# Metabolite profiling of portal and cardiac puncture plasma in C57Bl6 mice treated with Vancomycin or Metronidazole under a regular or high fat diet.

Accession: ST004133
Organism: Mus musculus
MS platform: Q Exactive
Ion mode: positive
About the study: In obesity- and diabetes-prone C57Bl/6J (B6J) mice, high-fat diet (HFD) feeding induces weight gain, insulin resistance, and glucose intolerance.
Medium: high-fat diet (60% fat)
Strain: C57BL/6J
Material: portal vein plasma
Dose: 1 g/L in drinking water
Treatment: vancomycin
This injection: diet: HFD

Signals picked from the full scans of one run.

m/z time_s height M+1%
279.202 557 8.4e5 16
110.581 557 3.1e5 -
292.196 558 1.3e6 13
84.959 558 5.9e5 -
112.086 558 1.9e6 6
197.100 558 4.3e5 10
349.228 558 2.4e5 15
130.097 558 1.9e5 -
694.416 558 6.2e5 66
176.115 559 4.9e5 7
86.096 559 1.8e5 -
102.127 560 2.1e6 -
287.140 560 8.2e5 14
468.956 560 2.4e5 -
189.134 560 1.9e5 -
178.058 561 9.7e5 -
110.071 561 5.1e5 8
125.986 562 2.5e6 -
167.012 563 2.5e6 -
148.042 563 1.1e6 6
171.148 563 5.8e5 -
115.086 564 3.3e5 -
167.012 565 2.6e6 -
716.429 565 3.9e5 75
483.632 566 3.0e5 84
155.078 566 2.7e5 -
116.070 566 2.3e6 4
102.127 566 2.1e6 -
115.086 566 7.1e5 6
212.102 566 3.5e5 -
89.107 566 2.4e5 -
72.080 567 2.8e5 -
167.012 567 2.4e6 -
125.986 568 2.1e6 -
125.986 569 2.1e6 -
89.107 569 5.8e5 5
72.080 569 4.7e5 -
291.010 570 4.4e5 8
221.148 570 2.6e5 -
131.089 571 1.1e6 -
115.086 571 6.1e5 -
175.118 571 2.3e6 -
129.102 571 1.6e6 -
135.101 572 2.5e5 -
191.076 572 4.0e5 -
694.917 572 2.0e5 -
131.089 572 1.8e6 3
148.109 572 9.6e5 7
102.127 572 2.0e6 -
129.102 572 1.6e6 9
738.442 572 2.7e5 45
84.080 573 1.8e6 6
231.064 573 4.0e5 -
148.118 573 2.9e5 -
102.127 573 2.1e6 -
132.076 573 5.5e5 -
185.068 573 2.6e5 -
204.133 573 7.2e5 8
498.307 573 4.9e5 69
151.096 574 4.6e5 -
118.086 575 9.0e5 -
694.416 575 2.5e5 -
738.944 575 1.8e5 -
217.153 575 2.3e5 -
102.127 576 2.1e6 -
167.012 576 2.0e6 -
125.986 576 1.9e6 -
188.127 576 8.1e5 -
126.102 576 6.3e5 -
84.959 578 3.4e5 -
127.105 579 5.8e5 -
716.429 579 1.8e5 71
122.546 579 3.1e5 -
111.039 579 2.9e5 -
102.033 579 1.8e5 -
167.012 580 1.9e6 -
109.075 580 4.1e5 10
125.986 580 1.7e6 -
512.983 580 4.7e5 13
102.127 581 2.1e6 -
127.105 581 5.9e5 4
143.154 581 3.9e5 -
513.317 581 3.0e5 -
144.101 582 7.2e5 -
122.071 582 6.4e5 7
184.985 582 2.3e5 -
84.959 583 3.1e5 -
125.986 585 1.6e6 -
167.012 585 1.7e6 -
118.086 588 4.6e5 -
527.658 589 3.3e5 72
102.127 589 2.0e6 -
125.986 589 1.5e6 -
84.959 589 2.9e5 -
413.128 589 2.8e5 -
148.042 590 4.0e5 -
204.152 591 1.0e6 4
167.012 592 1.5e6 -
84.959 593 2.7e5 -
143.154 593 4.1e5 -
171.148 594 6.9e5 -
118.086 594 3.9e5 -
276.153 594 2.1e5 -
167.012 594 1.4e6 -
125.986 594 1.3e6 -
542.668 594 2.5e5 9
126.054 595 2.0e5 -
227.112 596 2.6e5 14
170.091 596 2.8e6 -
542.333 597 2.8e5 -
125.986 597 1.3e6 -
241.153 597 6.9e5 15
102.127 598 2.0e6 -
192.073 600 2.2e5 -
125.986 600 1.3e6 -
102.127 601 1.9e6 -
167.012 601 1.4e6 -
125.986 601 1.3e6 -
171.095 601 4.8e5 7
124.086 601 2.1e5 11
100.111 602 2.0e5 -
527.658 602 1.8e5 -
102.127 602 1.8e6 -
167.012 603 1.2e6 -
125.986 605 1.2e6 -
84.959 605 2.6e5 -
102.127 607 1.9e6 -
103.122 607 8.9e5 5
72.080 607 1.9e5 -
167.012 607 1.2e6 -
75.099 607 4.7e5 -
161.128 608 3.8e5 9
103.122 608 7.8e5 -
118.086 610 3.3e5 -
75.099 611 4.7e5 -
102.127 611 1.9e6 -
143.154 611 3.6e5 -
357.210 611 2.6e5 18
125.986 612 1.1e6 -
167.012 613 1.1e6 -
145.096 613 2.3e5 8
102.127 616 1.9e6 -
167.012 616 1.2e6 -
125.986 616 1.1e6 -
167.012 617 1.2e6 -
139.122 618 2.7e5 -
143.154 618 3.3e5 -
102.127 619 2.0e6 -
167.012 619 1.2e6 -
118.086 619 3.1e5 -
125.986 621 1.0e6 -
102.127 622 1.9e6 -
125.986 622 1.1e6 -
167.012 622 1.1e6 -
113.107 624 3.8e5 7
75.099 624 4.6e5 -
125.986 625 1.0e6 -
113.107 625 3.1e5 -
125.986 628 9.9e5 -
143.153 628 3.7e5 -
118.086 628 2.9e5 -
167.012 630 9.7e5 -
171.185 630 5.5e5 -
102.127 632 1.9e6 -
147.112 632 1.1e6 6
167.012 632 9.8e5 -
143.154 633 3.6e5 -
75.099 634 4.7e5 -
84.959 635 2.1e5 -
104.106 635 4.3e5 -
167.012 636 9.7e5 -
537.192 637 5.9e5 20
167.012 637 1.1e6 -
104.106 637 4.6e5 5
296.064 637 4.4e5 -
241.128 637 1.7e6 12
121.068 637 2.6e5 -
104.106 638 3.8e5 -
171.185 640 5.8e5 -
171.148 640 5.5e5 -
84.959 641 1.9e5 -
260.195 641 3.0e5 16
167.012 642 9.7e5 -
102.127 642 1.9e6 -
167.012 644 9.1e5 -
79.021 644 2.9e6 -
102.127 646 1.9e6 -
125.986 646 9.6e5 -
171.148 646 5.5e5 -
143.154 646 3.5e5 -
102.127 648 1.9e6 -
167.012 648 9.4e5 -
167.012 651 8.8e5 -
125.986 651 8.7e5 -
102.127 652 1.7e6 -
125.986 652 9.3e5 -
84.959 654 1.9e5 -
125.986 654 9.4e5 -
79.021 655 3.0e6 -
102.127 655 1.8e6 -
167.012 655 9.8e5 -
246.179 656 1.8e6 12
123.594 656 3.2e5 -
132.101 658 2.1e5 -
102.127 659 1.8e6 -
125.986 659 8.9e5 -
205.154 659 4.8e5 12
139.122 659 2.4e5 -
125.986 660 8.6e5 -
167.012 661 9.5e5 -
143.154 661 3.5e5 -
79.021 664 2.8e6 -
102.127 664 1.8e6 -
243.142 665 2.6e5 -
242.640 666 1.1e6 -
167.012 666 8.6e5 -
79.021 667 3.0e6 -
125.986 669 8.8e5 -
171.185 669 5.3e5 -
102.127 670 1.8e6 -
167.012 670 8.8e5 -
167.012 671 7.9e5 -
79.021 672 3.0e6 -
125.986 674 8.0e5 -
125.986 675 8.1e5 -
129.101 676 8.1e5 -
167.012 676 8.0e5 -
79.021 676 2.8e6 -
125.986 680 8.9e5 -
130.086 680 3.0e5 -
79.021 680 2.9e6 -
214.646 680 2.5e5 30
79.021 682 3.0e6 -
102.127 682 1.8e6 -
125.986 682 9.1e5 -
118.064 682 1.8e5 -
135.101 683 2.4e5 -
79.021 684 2.9e6 -
75.099 684 4.7e5 -
167.012 685 8.8e5 -
171.148 685 5.6e5 -
167.012 686 8.0e5 -
79.021 686 2.8e6 -
79.021 687 2.9e6 -
79.021 689 2.8e6 -
102.127 689 1.7e6 -
125.986 689 8.2e5 -
179.128 691 2.4e6 17
357.247 692 6.5e5 20
79.021 694 2.6e6 -
167.012 694 7.4e5 -
125.986 695 7.9e5 -
79.021 696 2.8e6 -
79.021 696 2.6e6 -
126.054 697 2.1e5 -
167.012 699 7.5e5 -
171.148 699 5.2e5 -
143.154 700 3.1e5 -
167.012 700 7.2e5 -
75.099 700 4.6e5 -
79.021 701 2.8e6 -
125.986 701 7.9e5 -
79.021 704 2.8e6 -
167.012 704 7.7e5 -
125.986 705 7.7e5 -
171.148 707 5.5e5 -
185.128 708 3.4e5 20
143.154 708 3.2e5 -
102.127 708 1.6e6 -
79.021 709 2.7e6 -
167.012 709 7.4e5 -
146.164 711 9.6e5 -
125.986 711 7.9e5 -
102.127 712 1.6e6 -
167.012 712 7.1e5 -
79.021 714 2.6e6 -
125.986 715 7.9e5 -
102.127 715 1.7e6 -
171.148 715 5.1e5 -
79.021 716 2.9e6 -
167.012 716 7.4e5 -
135.101 719 2.3e5 -
171.148 720 5.1e5 -
139.122 720 2.1e5 -
79.021 720 2.7e6 -
167.012 721 7.2e5 -
79.021 723 2.4e6 -
171.148 724 5.2e5 -
167.012 724 6.9e5 -
79.021 726 2.9e6 -
102.127 729 1.6e6 -
125.986 729 7.8e5 -
167.012 730 6.9e5 -
79.021 730 2.7e6 -
125.986 731 7.7e5 -
135.101 732 2.2e5 -
100.075 732 1.9e5 -
125.986 734 7.3e5 -
79.021 735 2.7e6 -
135.101 736 2.2e5 -
125.986 736 7.4e5 -
167.012 736 7.2e5 -
167.012 737 7.2e5 -
132.101 737 2.0e5 -
79.021 738 2.9e6 -
171.148 743 5.4e5 -
102.127 743 1.7e6 -
79.021 744 2.6e6 -
167.012 749 7.1e5 -
132.101 749 1.9e5 -
125.986 749 7.7e5 -
171.148 751 5.1e5 -
75.099 751 4.3e5 -
125.986 751 7.7e5 -
79.021 752 2.5e6 -
79.021 753 2.3e6 -
102.127 755 1.5e6 -
135.101 758 2.2e5 -
79.021 759 2.8e6 -
167.012 764 7.6e5 -
132.101 764 2.0e5 -
125.986 764 7.6e5 -
79.021 765 2.7e6 -
102.127 765 1.5e6 -
171.148 765 5.6e5 -
125.986 766 6.9e5 -
102.127 767 1.4e6 -
171.148 768 5.0e5 -
79.021 768 2.3e6 -
167.012 769 6.7e5 -
135.101 770 2.2e5 -
125.986 771 7.5e5 -
167.012 771 6.9e5 -
143.154 772 2.9e5 -
75.100 772 3.7e5 -
79.021 775 2.7e6 -
167.012 775 6.6e5 -
75.099 775 4.5e5 -
132.101 776 1.8e5 -
102.127 776 1.5e6 -
102.127 778 1.4e6 -
167.012 778 6.6e5 -
171.148 780 5.1e5 -
125.986 781 7.0e5 -
79.021 783 2.5e6 -
171.148 783 4.9e5 -
125.986 785 6.9e5 -
102.127 787 1.5e6 -
79.021 787 2.5e6 -
75.100 788 3.7e5 -
167.012 788 6.6e5 -
79.021 789 2.5e6 -
79.021 790 2.5e6 -
102.127 791 1.5e6 -
171.148 791 5.3e5 -
135.101 791 2.3e5 -
167.012 791 6.1e5 -
79.021 794 2.2e6 -
135.101 794 2.1e5 -
79.021 795 2.4e6 -
75.099 795 3.8e5 -
75.099 796 4.1e5 -
102.127 797 1.4e6 -
135.101 798 2.1e5 -
167.012 799 6.3e5 -
79.021 800 2.5e6 -
79.021 801 2.2e6 -
79.021 802 2.4e6 -
100.075 804 1.8e5 -
126.054 805 2.3e5 -
125.986 806 7.2e5 -
79.021 806 2.5e6 -
171.148 806 5.0e5 -
171.185 806 4.8e5 -
102.127 807 1.5e6 -
79.021 808 2.3e6 -
135.101 808 2.4e5 -
171.148 808 4.9e5 -
75.100 812 3.8e5 -
167.012 812 6.4e5 -
102.127 814 1.4e6 -
79.021 816 2.4e6 -
102.127 816 1.5e6 -
167.012 816 6.7e5 -
171.148 816 5.0e5 -
143.154 816 3.0e5 -
79.021 816 2.4e6 -
75.099 819 4.3e5 -
135.101 825 2.3e5 8
79.021 825 2.2e6 -
102.127 825 1.5e6 -
167.012 825 6.4e5 -
171.148 825 4.8e5 -
143.154 826 3.0e5 -
167.012 826 6.0e5 -
125.986 827 6.9e5 -
102.127 828 1.4e6 -
79.021 830 2.2e6 -
102.127 830 1.4e6 -
129.102 830 3.4e5 7
